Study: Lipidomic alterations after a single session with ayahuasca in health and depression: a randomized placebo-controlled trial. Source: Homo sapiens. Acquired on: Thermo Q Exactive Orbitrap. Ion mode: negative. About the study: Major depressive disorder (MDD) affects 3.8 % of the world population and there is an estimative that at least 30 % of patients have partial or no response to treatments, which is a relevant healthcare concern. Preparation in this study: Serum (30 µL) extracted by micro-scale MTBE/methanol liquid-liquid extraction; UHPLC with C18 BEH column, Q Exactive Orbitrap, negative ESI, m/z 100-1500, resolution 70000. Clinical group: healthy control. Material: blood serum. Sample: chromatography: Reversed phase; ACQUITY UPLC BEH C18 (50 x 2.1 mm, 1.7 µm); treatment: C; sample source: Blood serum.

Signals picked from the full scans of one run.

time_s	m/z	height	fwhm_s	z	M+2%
630	401.999	2.7e5	14	-	-
630	734.568	2.5e5	4	-	-
630	386.983	2.2e5	10	-	-
631	639.264	3.4e5	25	-	-
631	510.918	3.3e5	38	-	-
631	563.278	2.9e5	17	-	-
631	254.907	2.9e5	6	-	-
631	316.924	2.8e5	21	-	-
631	733.566	2.7e5	18	-	-
631	469.311	2.6e5	21	-	-
631	713.301	2.6e5	6	-	-
631	319.034	2.4e5	41	-	-
631	534.821	2.2e5	14	-	-
632	689.558	4.0e5	25	-	-
632	336.952	4.0e5	24	-	-
632	550.840	3.6e5	25	-	-
632	487.290	3.4e5	10	-	-
632	376.891	3.0e5	23	-	-
632	407.282	2.9e5	3	-	-
632	201.077	2.8e5	8	-	-
632	371.171	2.8e5	4	-	-
632	124.847	2.1e5	10	-	-
632	389.291	2.0e5	16	-	-
633	256.946	4.0e5	44	-	-
633	635.324	3.9e5	13	-	-
633	472.917	3.7e5	42	-	-
633	592.921	2.9e5	13	-	-
633	203.991	3.9e5	32	-	-
633	314.916	3.7e5	38	-	-
633	621.208	3.6e5	21	-	-
633	396.983	3.5e5	55	-	-
633	389.182	2.3e5	6	-	-
634	196.994	4.2e5	32	-	-
634	621.474	3.7e5	7	-	-
634	697.327	3.6e5	23	-	-
634	556.857	3.4e5	26	-	-
634	174.992	3.0e5	18	-	-
634	373.010	2.9e5	23	-	-
634	203.030	2.4e5	10	-	-
635	531.284	4.4e5	57	-	-
635	478.934	4.1e5	38	-	-
635	820.598	3.6e5	40	-	-
635	707.655	3.0e5	12	-	-
635	375.203	2.0e5	8	-	-
635	209.934	2.8e5	30	-	-
635	301.078	2.3e5	7	-	-
636	396.876	3.7e5	33	-	-
636	671.578	2.5e5	6	-	-
636	468.837	2.4e5	5	-	-
637	743.336	3.8e5	21	-	-
637	496.891	3.7e5	43	-	-
637	328.959	3.7e5	38	-	-
637	457.999	3.4e5	53	-	-
637	727.282	2.9e5	8	-	-
637	301.166	2.5e5	15	-	-
637	449.098	2.5e5	9	-	-
637	630.342	3.9e5	8	-	-
637	769.366	3.4e5	11	-	-
637	224.023	3.3e5	44	-	-
637	241.145	2.5e5	7	-	-
638	688.311	4.0e5	35	1	-
638	545.458	3.9e5	4	-	-
638	567.378	3.3e5	22	-	-
638	511.330	3.3e5	23	-	-
638	839.325	3.1e5	20	-	-
638	257.052	2.6e5	7	-	-
638	403.197	2.3e5	12	-	-
639	675.520	3.8e5	4	-	-
639	334.938	2.9e5	29	-	-
639	297.280	2.8e5	14	-	-
639	216.918	2.7e5	60	-	-
639	369.301	2.5e5	8	-	-
640	643.555	4.3e5	16	-	-
640	608.453	3.5e5	4	-	-
640	285.026	3.1e5	56	-	-
640	361.224	2.2e5	9	-	-
640	416.976	3.9e5	50	-	-
640	287.045	3.6e5	12	-	-
640	484.312	3.2e5	13	-	-
640	216.004	3.1e5	42	-	-
640	703.661	3.0e5	9	-	-
640	557.301	2.5e5	4	-	-
640	419.228	2.3e5	7	-	-
641	581.435	4.6e5	6	-	-
641	713.301	2.9e5	5	-	-
641	304.964	2.6e5	4	-	-
641	572.823	2.6e5	8	-	-
641	530.999	2.3e5	4	-	-
641	358.962	2.2e5	9	-	-
642	762.508	4.0e5	6	-	-
642	284.031	3.9e5	52	-	-
642	378.985	2.6e5	11	-	-
642	380.033	3.9e5	111	-	-
642	297.008	3.4e5	46	-	-
642	300.081	3.3e5	13	-	-
642	172.142	2.5e5	6	-	-
643	350.850	4.3e5	33	-	-
643	873.303	4.2e5	19	-	-
643	375.894	3.6e5	40	-	-
643	512.855	3.2e5	9	-	-
